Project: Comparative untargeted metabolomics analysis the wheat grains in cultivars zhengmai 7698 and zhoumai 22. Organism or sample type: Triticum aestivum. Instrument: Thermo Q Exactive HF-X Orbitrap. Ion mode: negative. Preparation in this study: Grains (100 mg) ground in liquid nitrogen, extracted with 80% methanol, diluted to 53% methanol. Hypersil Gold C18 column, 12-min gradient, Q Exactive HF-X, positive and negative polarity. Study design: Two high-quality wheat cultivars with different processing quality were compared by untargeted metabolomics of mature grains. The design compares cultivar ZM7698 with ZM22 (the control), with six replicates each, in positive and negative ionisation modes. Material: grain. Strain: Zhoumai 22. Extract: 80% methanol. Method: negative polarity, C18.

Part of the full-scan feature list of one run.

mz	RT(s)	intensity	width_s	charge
319.1400	340	3.2e6	5	-
485.1668	340	3.0e6	5	-
981.3401	340	2.3e6	6	1
539.3342	340	2.3e6	6	-
157.0862	340	1.9e6	4	-
557.3454	340	1.8e6	5	-
599.3559	340	3.9e6	6	1
495.2451	340	2.7e6	7	-
427.1590	340	2.7e6	4	-
199.0583	340	2.7e6	4	-
175.0395	340	2.6e6	5	-
198.9819	340	2.5e6	50	-
373.2491	340	2.5e6	6	-
809.3038	340	2.5e6	6	1
595.1820	340	2.2e6	5	-
699.3805	340	2.1e6	9	-
284.9809	340	2.0e6	22	-
443.1149	340	1.9e6	4	-
777.2260	340	1.9e6	8	-
613.2299	340	1.8e6	6	-
581.2042	340	1.6e6	9	-
537.3292	341	9.5e6	12	-
217.1079	341	7.6e6	5	-
154.9917	341	6.7e6	33	-
301.0106	341	4.9e6	55	-
265.0719	341	4.7e6	5	-
137.0962	341	3.6e6	5	-
819.2367	341	3.3e6	9	-
329.1232	341	3.1e6	8	-
165.0550	341	3.1e6	5	-
134.0363	341	3.0e6	5	-
361.2236	341	2.8e6	20	-
583.3341	341	2.6e6	6	-
603.3008	341	2.3e6	9	-
433.1333	341	2.2e6	5	-
239.0900	341	2.0e6	4	-
431.3130	341	2.0e6	5	-
181.0864	341	1.9e6	6	-
547.2766	341	1.9e6	17	-
246.9834	341	1.8e6	27	-
287.0538	341	1.7e6	4	-
160.0396	341	1.7e6	2	-
837.2998	341	1.5e6	3	-
367.1185	341	1.4e6	2	-
297.0364	341	1.3e6	13	-
139.0755	342	9.5e6	4	-
429.1769	342	6.5e6	5	-
499.1827	342	3.7e6	5	-
303.0270	342	2.9e6	32	-
641.2259	342	2.8e6	5	-
147.0054	342	1.8e6	43	-
251.0537	342	1.7e6	3	-
301.0720	342	9.0e6	5	1
475.2188	342	5.8e6	5	1
169.0073	342	3.5e6	24	-
273.0354	342	2.5e6	4	-
591.2455	342	2.2e6	7	-
135.0053	342	1.8e6	48	-
435.2248	342	1.6e6	21	-
144.0446	343	7.5e6	4	-
349.0117	343	4.8e6	60	-
197.0025	343	4.8e6	55	-
151.1120	343	3.7e6	4	-
538.3328	343	2.7e6	11	-
128.9954	343	2.6e6	55	-
135.0805	343	2.4e6	4	-
695.3508	343	2.4e6	16	-
299.1501	343	2.3e6	6	-
121.0648	343	2.0e6	5	-
451.1591	343	1.8e6	4	-
611.2145	343	1.7e6	5	-
807.2891	343	1.6e6	4	-
419.2295	343	1.4e6	4	-
497.2014	343	1.3e6	3	-
263.0902	343	3.7e6	4	-
200.1288	343	2.9e6	4	-
244.9852	344	9.6e6	9	-
182.9869	344	6.1e6	36	-
188.9972	344	4.8e6	35	-
309.1323	344	4.2e6	4	-
415.1976	344	4.0e6	8	-
225.0075	344	3.6e6	5	-
207.0047	344	3.3e6	19	-
241.1081	344	2.7e6	5	-
179.0118	344	2.3e6	42	-
193.0868	344	2.1e6	3	-
531.2461	344	2.0e6	3	-
207.0298	344	1.9e6	4	-
457.2081	344	1.7e6	10	-
550.2959	344	1.3e6	14	-
170.9867	345	8.6e6	56	-
359.2079	345	6.1e6	12	-
223.0610	345	5.1e6	5	-
279.0911	345	4.8e6	7	-
203.1285	345	2.8e6	5	-
185.0023	345	2.4e6	44	-
697.3660	345	2.2e6	21	-
358.2238	345	1.7e6	5	-
437.2030	345	1.6e6	4	-
171.0656	345	5.2e6	5	-
371.0776	345	2.7e6	4	-
393.2136	345	2.6e6	8	-
127.0754	345	2.6e6	4	-
231.1236	345	2.2e6	4	-
695.4018	345	2.0e6	5	-
461.2403	345	1.5e6	6	-
681.3711	346	8.4e6	18	1
621.2195	346	7.1e6	4	1
305.0229	346	6.5e6	29	-
289.0109	346	5.5e6	47	-
767.3717	346	4.1e6	19	-
146.9865	346	4.0e6	67	-
319.1399	346	3.8e6	5	-
723.3818	346	3.7e6	18	1
577.3237	346	3.4e6	18	1
325.1083	346	3.4e6	4	-
363.0272	346	2.9e6	61	-
1272.2145	346	2.9e6	5	-
1271.8811	346	2.8e6	4	1
1272.5494	346	2.8e6	4	-
271.1553	346	2.8e6	9	-
691.4077	346	1.7e6	4	-
357.1922	346	1.6e6	19	-
1253.2076	346	1.6e6	4	-
463.2560	346	1.4e6	11	-
230.9885	346	7.6e6	14	-
331.1187	346	1.9e6	4	-
244.1271	346	1.8e6	7	-
509.2607	346	1.5e6	5	-
433.0318	346	1.3e6	14	-
551.3082	347	4.9e6	22	1
276.9916	348	9.4e6	26	-
175.0969	348	2.8e6	4	-
263.1290	348	2.6e6	4	-
210.9821	348	1.8e6	26	-
305.1007	348	9.5e6	5	1
116.9946	348	8.9e6	46	-
679.3554	348	7.4e6	12	1
375.1663	348	6.3e6	4	-
307.1165	348	6.2e6	5	-
319.0014	348	6.2e6	52	-
178.9920	348	5.2e6	34	-
198.9981	348	4.5e6	23	-
219.0044	348	4.0e6	30	-
133.0649	348	4.0e6	5	-
287.0322	348	3.3e6	26	-
677.3400	348	3.0e6	22	-
597.3395	348	1.6e6	5	-
373.0883	348	1.6e6	3	-
443.1538	348	1.3e6	2	-
220.9840	349	6.5e6	43	-
195.1386	349	6.1e6	4	-
210.9987	349	5.9e6	24	-
152.9960	349	5.2e6	49	-
367.0021	349	4.6e6	65	-
190.9925	349	3.9e6	34	-
411.2007	349	3.5e6	14	-
138.0187	349	3.2e6	4	-
260.9796	349	2.5e6	33	-
356.2081	349	2.3e6	5	-
395.0341	349	2.3e6	44	-
355.0840	349	2.0e6	4	-
181.0072	349	1.7e6	22	-
214.9933	349	7.0e6	43	-
248.9792	349	6.2e6	6	-
201.1128	349	4.8e6	5	-
265.1057	349	4.4e6	8	-
271.0007	349	4.3e6	43	-
333.1557	349	2.7e6	4	-
283.0201	349	2.4e6	53	-
169.0863	349	2.3e6	4	-
321.0173	350	6.0e6	33	-
345.0545	350	4.4e6	4	-
883.2293	350	4.1e6	5	1
193.0079	350	2.4e6	26	-
721.3660	350	2.3e6	21	-
271.0502	350	2.2e6	3	-
227.0130	350	2.0e6	42	-
625.3452	350	1.5e6	3	-
693.3348	350	1.4e6	13	-
377.2810	350	4.0e6	6	-
381.0180	350	4.0e6	65	-
319.0385	350	2.8e6	26	-
315.0272	350	2.6e6	36	-
765.3560	350	2.6e6	22	-
413.0426	350	2.4e6	4	-
217.0086	350	2.1e6	44	-
259.0196	350	1.9e6	35	-
341.1096	350	1.6e6	5	-
237.0351	350	1.4e6	5	-
231.0048	351	5.9e6	28	-
265.0103	351	4.0e6	49	-
164.9961	351	3.8e6	48	-
581.3553	351	3.4e6	8	-
221.0033	351	3.3e6	39	-
304.9855	351	3.3e6	60	-
253.0101	351	3.1e6	45	-
335.0334	351	2.8e6	28	-
169.1227	351	2.6e6	4	-
605.2250	351	2.0e6	2	-
495.2448	351	1.8e6	6	-
407.2673	351	1.5e6	16	-
161.0014	351	1.5e6	19	-
337.0293	352	5.9e6	28	-
333.0176	352	5.7e6	35	-
393.2875	352	5.3e6	8	-
234.9996	352	4.3e6	40	-
225.1130	352	4.0e6	4	-
239.0900	352	3.9e6	4	-
229.1080	352	2.2e6	4	-
237.0150	352	2.0e6	35	-
247.0195	352	2.0e6	43	-
443.1352	352	2.0e6	4	-
459.1302	352	1.3e6	2	-
253.1446	352	2.7e6	6	-
361.1871	352	2.7e6	6	-
413.1244	352	1.8e6	4	-
224.9955	353	6.7e6	22	-
769.3873	353	5.6e6	9	1
176.9966	353	3.6e6	36	-
539.3444	353	3.3e6	8	-
725.3976	353	3.8e6	9	1
173.1176	353	3.2e6	4	-
183.0039	353	2.6e6	4	-
441.1745	353	2.3e6	4	-
143.0704	353	1.9e6	2	-
203.0127	353	1.8e6	39	-
459.0471	353	1.6e6	6	-
223.1338	353	1.6e6	3	-
621.3140	353	1.5e6	11	-
457.2425	353	1.5e6	2	-
218.9860	354	9.3e6	5	-
214.1445	354	8.3e6	4	-
166.9919	354	4.2e6	31	-
269.1396	354	2.5e6	6	-
262.9762	355	8.3e6	4	-
341.1023	355	6.6e6	4	-
196.9837	355	5.4e6	5	-
245.0033	355	5.2e6	33	-
387.2392	355	4.8e6	17	-
205.0085	355	4.2e6	27	-
409.2709	355	2.6e6	17	-
525.1978	355	2.6e6	4	-
241.1080	355	2.2e6	4	-
335.1714	355	2.1e6	3	-
483.0277	355	1.7e6	66	-
768.3755	355	1.7e6	16	-
455.2773	355	1.7e6	3	-
629.3161	355	1.6e6	4	-
291.0260	355	1.5e6	6	-
228.9897	355	9.3e6	18	-
675.3219	355	6.8e6	8	1
375.2760	355	6.3e6	11	-
683.3867	355	5.7e6	8	1
631.3318	355	4.6e6	5	-
399.0083	355	4.6e6	65	-
277.1081	355	4.3e6	4	-
531.2814	355	3.0e6	27	-
273.1710	355	2.8e6	7	-
439.2812	355	2.8e6	4	-
743.3102	355	2.6e6	4	-
285.0770	355	2.6e6	4	-
347.0330	355	2.5e6	38	-
609.3493	355	2.5e6	6	-
427.0403	355	2.1e6	40	-
661.3449	355	1.9e6	6	-
399.1087	355	1.6e6	4	-
407.0346	355	1.5e6	21	-
245.0206	355	1.5e6	16	-
208.9838	356	4.5e6	15	-
375.2652	356	4.2e6	5	-
199.0971	356	4.2e6	4	-
221.0791	356	3.1e6	4	-
155.1069	356	2.5e6	3	-
235.0193	356	1.5e6	28	-
323.0135	356	9.9e6	35	-
383.0145	356	6.4e6	40	-
587.3056	356	3.1e6	18	-
352.9861	356	2.7e6	65	-
673.3063	356	2.2e6	4	-
213.0138	356	2.1e6	27	-
321.1555	356	2.0e6	3	-
211.0182	356	1.8e6	39	-
411.0454	356	1.6e6	16	-
465.0383	356	1.4e6	5	-
320.9816	356	1.4e6	21	-
242.9863	357	8.6e6	24	-
368.9988	357	5.9e6	42	-
419.2656	357	5.1e6	15	-
605.3186	357	5.0e6	11	-
773.3584	357	4.5e6	8	1
365.0238	357	4.2e6	38	-
286.9766	357	2.9e6	5	-
227.1287	357	1.8e6	4	-
841.3455	357	1.5e6	4	-
635.3270	357	1.3e6	4	-
279.0064	358	6.8e6	33	-
771.3432	358	4.7e6	6	1
727.3530	358	4.0e6	7	-
729.3684	358	3.6e6	8	-
354.9834	358	2.3e6	53	-
295.0194	358	2.2e6	57	-
328.9861	358	2.1e6	53	-
367.0395	358	1.8e6	26	-
501.0185	358	1.8e6	68	-
344.9810	358	1.5e6	14	-
279.0258	358	1.4e6	28	-
272.9802	358	1.3e6	15	-
355.0201	358	9.3e6	29	-
216.9888	358	6.2e6	31	-
353.0240	358	4.7e6	31	-
229.0090	358	4.5e6	42	-
213.1129	358	4.3e6	5	-
151.1119	358	4.2e6	4	-
463.2190	358	4.0e6	5	-
277.0101	358	3.8e6	41	-
285.0163	358	3.2e6	41	-
385.0304	358	3.1e6	35	-
445.0313	358	3.0e6	48	-
477.0377	358	2.5e6	40	-
349.0290	358	2.4e6	38	-
267.0259	358	1.9e6	28	-
523.0221	358	1.7e6	57	-
533.0264	358	1.4e6	2	-
236.9954	359	8.1e6	26	-
351.0082	359	7.7e6	36	-
307.0014	359	7.4e6	46	-
222.9993	359	5.9e6	41	-
371.0146	359	5.9e6	39	-
232.9841	359	5.4e6	41	-
341.1971	359	4.7e6	19	-
397.0302	359	3.3e6	39	-
190.9279	359	2.9e6	35	-
425.0243	359	2.6e6	57	-
351.0447	359	2.0e6	26	-
301.2021	359	1.9e6	8	-
509.0441	359	1.7e6	25	-
339.0078	359	9.5e6	35	-
387.0265	359	6.4e6	31	-
401.0050	359	6.1e6	43	-
252.9904	359	5.6e6	35	-
238.9941	359	5.0e6	29	-
565.3234	359	4.5e6	11	-
271.0615	359	4.5e6	4	-
431.0150	359	4.1e6	58	-
369.0355	359	4.0e6	26	-
449.0057	359	3.8e6	56	-
413.0247	359	3.6e6	53	-
243.0054	359	3.5e6	35	-
267.1239	359	3.3e6	4	-
427.0206	359	3.2e6	53	-
174.9976	359	2.8e6	6	-
317.0225	359	2.7e6	38	-
374.2634	359	2.4e6	8	-
213.0741	359	2.2e6	2	-
409.0300	359	2.1e6	48	-
359.0328	359	1.8e6	24	-
379.0394	359	1.8e6	25	-
459.0476	359	1.6e6	7	-
356.9985	360	7.9e6	35	-
254.9862	360	6.4e6	28	-
284.9970	360	6.3e6	46	-
283.0010	360	6.2e6	50	-
272.9968	360	5.1e6	43	-
336.9924	360	5.1e6	54	-
267.0061	360	4.9e6	41	-
384.9929	360	3.4e6	57	-
377.0233	360	2.9e6	49	-
261.0156	360	2.9e6	40	-
281.1759	360	2.8e6	4	-
251.0113	360	2.8e6	31	-
297.0165	360	2.8e6	46	-
731.3479	360	2.6e6	8	-
269.0216	360	2.5e6	34	-
441.2476	360	1.9e6	4	-
231.1600	360	1.9e6	5	-
583.3107	360	1.7e6	3	-
421.0311	360	1.7e6	6	-
489.0373	360	1.6e6	50	-
585.2907	360	1.5e6	10	-
433.0311	360	1.5e6	5	-
541.2994	360	1.4e6	7	-
206.9878	360	5.4e6	13	-
393.2755	360	1.6e6	4	-
606.3221	360	1.6e6	7	-
325.0284	360	1.6e6	33	-
296.9971	361	9.3e6	29	-
659.3270	361	6.9e6	5	1
236.0960	361	3.5e6	4	-
383.0510	361	1.4e6	14	-
413.0427	361	1.3e6	5	-
615.3368	362	5.8e6	5	1
437.1819	362	3.1e6	8	-
727.3139	362	2.9e6	5	-
271.1090	362	2.0e6	3	-
795.3022	362	1.6e6	2	-
373.0107	362	9.2e6	37	-
248.9955	362	6.9e6	28	-
262.9945	362	6.2e6	39	-
485.3121	362	5.6e6	6	1
